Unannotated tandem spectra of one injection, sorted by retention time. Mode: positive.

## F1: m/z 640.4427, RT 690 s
<pre>
87.0509 100%
157.1295 66%
409.2771 89%
431.2794 67%
433.2818 70%
453.2939 93%
467.3106 88%
496.3385 73%
511.3328 89%
512.3338 85%
547.8731 69%
555.3834 67%
569.3683 72%
577.3801 66%
</pre>

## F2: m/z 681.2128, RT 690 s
<pre>
117.0973 7%
380.2514 11%
409.2703 8%
438.2909 7%
467.3102 8%
496.3270 10%
642.4286 7%
677.9497 17%
678.2041 51%
678.4568 46%
678.7079 24%
678.9607 15%
679.4579 14%
681.2156 100%
</pre>

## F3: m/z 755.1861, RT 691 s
<pre>
99.0856 4%
117.0958 4%
395.2548 4%
409.2688 4%
424.2766 5%
438.2927 5%
453.2978 4%
496.3330 4%
505.3323 4%
706.1523 7%
706.4910 8%
706.8239 5%
737.5012 4%
755.1870 100%
</pre>

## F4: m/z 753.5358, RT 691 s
<pre>
117.0961 57%
175.1364 60%
395.2555 52%
419.2659 51%
424.2761 63%
438.2896 55%
447.2944 54%
453.2975 53%
482.3151 61%
505.3398 50%
679.4614 49%
706.1600 75%
706.4888 100%
706.8193 65%
</pre>

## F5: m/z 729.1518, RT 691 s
<pre>
226.9555 3%
706.1531 99%
706.4886 100%
706.8225 64%
707.1542 31%
707.4880 10%
707.8234 7%
711.4775 3%
725.4937 22%
725.8334 23%
726.1677 16%
726.5043 5%
726.8316 4%
727.4721 10%
</pre>

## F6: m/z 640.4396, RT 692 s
<pre>
87.0506 91%
117.0955 54%
226.9564 56%
375.2369 59%
402.2623 82%
438.2867 100%
438.8015 77%
447.2950 96%
467.3112 77%
467.8174 92%
496.3264 63%
525.3550 61%
581.3459 59%
617.3999 54%
</pre>

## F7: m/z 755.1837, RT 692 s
<pre>
117.0956 4%
395.2546 4%
424.2746 4%
438.2903 4%
447.2933 4%
453.2932 5%
467.3096 4%
482.3153 5%
496.3300 4%
511.3381 4%
540.3558 4%
706.4813 7%
706.8209 5%
755.1838 100%
</pre>

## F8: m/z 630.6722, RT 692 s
<pre>
99.0860 4%
158.9689 8%
226.9557 7%
388.2456 4%
431.2826 6%
433.2791 4%
438.7954 5%
467.3063 5%
489.3310 6%
505.3332 4%
511.3253 4%
526.3500 4%
621.4310 3%
630.6731 100%
</pre>

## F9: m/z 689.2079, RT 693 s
<pre>
87.0482 7%
117.0959 8%
409.2686 9%
417.2574 6%
505.3310 7%
548.3558 7%
669.9476 7%
670.1999 14%
670.4525 8%
686.1283 7%
686.7977 30%
687.1350 28%
687.4698 19%
689.2109 100%
</pre>

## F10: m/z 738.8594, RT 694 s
<pre>
117.0962 63%
175.1368 78%
402.2627 76%
447.2918 69%
460.3066 100%
467.3131 62%
496.3302 58%
518.3455 51%
723.4851 51%
735.5013 79%
735.8362 68%
736.1733 56%
736.4911 64%
736.7415 62%
</pre>

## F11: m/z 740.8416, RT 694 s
<pre>
117.0964 7%
380.2503 9%
389.2533 7%
402.2628 10%
431.2838 10%
438.2860 7%
447.2929 8%
460.3017 7%
496.3328 9%
525.3544 6%
720.8221 7%
721.1603 6%
737.5018 9%
740.8446 100%
</pre>

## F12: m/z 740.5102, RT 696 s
<pre>
117.0962 4%
380.2494 6%
402.2616 5%
409.2685 5%
431.2805 4%
433.2786 4%
438.2890 5%
447.2978 5%
467.3115 6%
505.3358 5%
518.3447 6%
665.4504 4%
737.5025 6%
740.5104 100%
</pre>

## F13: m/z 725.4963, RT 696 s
<pre>
87.0506 9%
117.0957 7%
175.1373 7%
380.2473 7%
409.2714 8%
438.2899 11%
447.2965 8%
467.3099 9%
706.1544 36%
706.4875 41%
706.8231 23%
707.1559 10%
721.8245 7%
725.4966 100%
</pre>

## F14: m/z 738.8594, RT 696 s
<pre>
117.0943 76%
375.2364 81%
389.2508 94%
402.2613 80%
438.2926 86%
447.2961 86%
460.3014 94%
467.3083 77%
489.3231 74%
491.3198 76%
505.3380 90%
563.3786 85%
679.4630 94%
723.4814 100%
</pre>

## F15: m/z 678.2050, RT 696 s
<pre>
99.0863 5%
117.0960 6%
226.9542 5%
418.2677 4%
461.3007 5%
467.3116 8%
468.3027 6%
497.3209 8%
526.8406 5%
584.8912 6%
621.4106 6%
675.4531 7%
676.4532 5%
678.2045 100%
</pre>

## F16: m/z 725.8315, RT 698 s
<pre>
117.0960 6%
389.2525 8%
409.2707 8%
438.2878 11%
447.2927 8%
467.3106 10%
496.3295 8%
505.3378 6%
525.3496 6%
563.3748 6%
706.1509 16%
706.4833 17%
706.8220 9%
725.8334 100%
</pre>

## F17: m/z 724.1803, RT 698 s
<pre>
389.2510 38%
409.2686 50%
447.2955 52%
467.3116 60%
496.3306 46%
505.3360 41%
563.3777 41%
621.4157 42%
679.4592 43%
706.1523 55%
706.4825 44%
720.8271 55%
721.1588 100%
721.4995 73%
</pre>

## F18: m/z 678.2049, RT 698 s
<pre>
117.0943 10%
388.2465 8%
409.2714 9%
438.2915 7%
439.2727 6%
453.2924 7%
467.3052 7%
468.3007 7%
482.3197 6%
584.3808 7%
675.4503 7%
675.9491 6%
676.4478 6%
678.2028 100%
</pre>

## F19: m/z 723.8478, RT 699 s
<pre>
117.0964 70%
389.2518 67%
409.2718 98%
438.2919 100%
447.2964 83%
467.3109 80%
496.3320 62%
505.3355 64%
563.3804 61%
621.4192 65%
679.4637 87%
720.8328 75%
721.1675 81%
721.4958 77%
</pre>

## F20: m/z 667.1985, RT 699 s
<pre>
117.0952 5%
133.0898 5%
226.9545 10%
409.2680 5%
417.2721 6%
438.2922 4%
439.2825 5%
446.2900 8%
475.3098 8%
475.8144 5%
504.3287 6%
525.3512 5%
533.3452 6%
667.1978 100%
</pre>

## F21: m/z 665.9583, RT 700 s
<pre>
87.0507 44%
117.0962 48%
158.9679 36%
175.1379 49%
226.9550 100%
439.2816 40%
453.2946 42%
504.3265 51%
533.3437 65%
540.3632 41%
554.3744 41%
599.3992 38%
620.4167 39%
663.4393 61%
</pre>

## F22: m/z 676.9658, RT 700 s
<pre>
99.0851 60%
117.0956 68%
157.1246 63%
380.2492 82%
381.2377 75%
409.2636 64%
438.2928 79%
447.2820 59%
467.3138 92%
505.3372 62%
526.3431 66%
621.4149 70%
656.4334 79%
675.4542 100%
</pre>

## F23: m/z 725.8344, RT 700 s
<pre>
380.2490 5%
389.2533 6%
409.2689 8%
438.2891 8%
447.2939 8%
467.3105 8%
467.8127 5%
496.3318 7%
505.3375 6%
525.3531 6%
563.3766 5%
621.4186 5%
679.4583 5%
725.8354 100%
</pre>

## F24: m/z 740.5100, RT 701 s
<pre>
117.0954 4%
175.1370 4%
402.2586 3%
431.2812 5%
438.2898 5%
447.2946 4%
460.3040 6%
467.3111 4%
489.3247 6%
518.3446 4%
525.3521 4%
607.4081 4%
737.5026 4%
740.5106 100%
</pre>

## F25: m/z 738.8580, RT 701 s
<pre>
117.0954 70%
175.1383 69%
409.2717 81%
431.2837 68%
438.2923 78%
447.2961 78%
460.3006 88%
467.3143 84%
489.3253 56%
505.3365 56%
525.3514 58%
621.4173 66%
723.4896 65%
736.9969 100%
</pre>

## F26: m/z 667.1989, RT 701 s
<pre>
133.0894 4%
158.9689 5%
226.9552 10%
389.2543 5%
395.2534 4%
446.2950 5%
461.2962 4%
475.3067 5%
496.3345 5%
496.8284 4%
504.3235 6%
504.8344 4%
612.4142 6%
667.1983 100%
</pre>

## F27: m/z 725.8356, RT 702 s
<pre>
380.2494 6%
389.2538 5%
409.2715 7%
438.2898 9%
447.2949 6%
467.3111 7%
467.8137 4%
496.3325 7%
505.3350 4%
525.3538 4%
563.3778 6%
621.4203 6%
679.4614 6%
725.8344 100%
</pre>

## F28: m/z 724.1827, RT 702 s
<pre>
117.0963 59%
380.2492 65%
389.2541 66%
409.2704 95%
438.2909 88%
438.7935 58%
447.2957 100%
467.3101 98%
467.8139 58%
496.3325 91%
505.3354 78%
563.3786 65%
621.4185 71%
679.4609 94%
</pre>

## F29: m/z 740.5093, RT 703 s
<pre>
402.2599 5%
431.2852 3%
433.2780 3%
438.2908 4%
447.2945 5%
460.3036 6%
467.3131 4%
489.3229 4%
496.3329 3%
518.3456 3%
563.3754 3%
621.4186 4%
737.5038 5%
740.5105 100%
</pre>

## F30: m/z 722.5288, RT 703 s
<pre>
117.0961 56%
380.2472 60%
389.2537 68%
409.2697 86%
438.2894 99%
447.2944 86%
467.3112 100%
467.8145 53%
496.3331 91%
505.3377 66%
525.3517 61%
563.3796 58%
621.4192 67%
679.4623 79%
</pre>

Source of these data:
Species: Mus musculus
MS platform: impact
Preparation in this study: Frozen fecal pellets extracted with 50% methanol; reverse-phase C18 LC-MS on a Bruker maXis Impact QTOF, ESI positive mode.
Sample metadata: method: LC-MS C18 positive ESI, maXis Impact; extract: 50% methanol; treatment: Trypanosoma cruzi infection (CL+Luc); material: feces; time: day 0 post-infection; health: Chagas disease (infected); infection phase: pre; latitude and longitude as deposited: 32.84 N, 117.26 W
MassIVE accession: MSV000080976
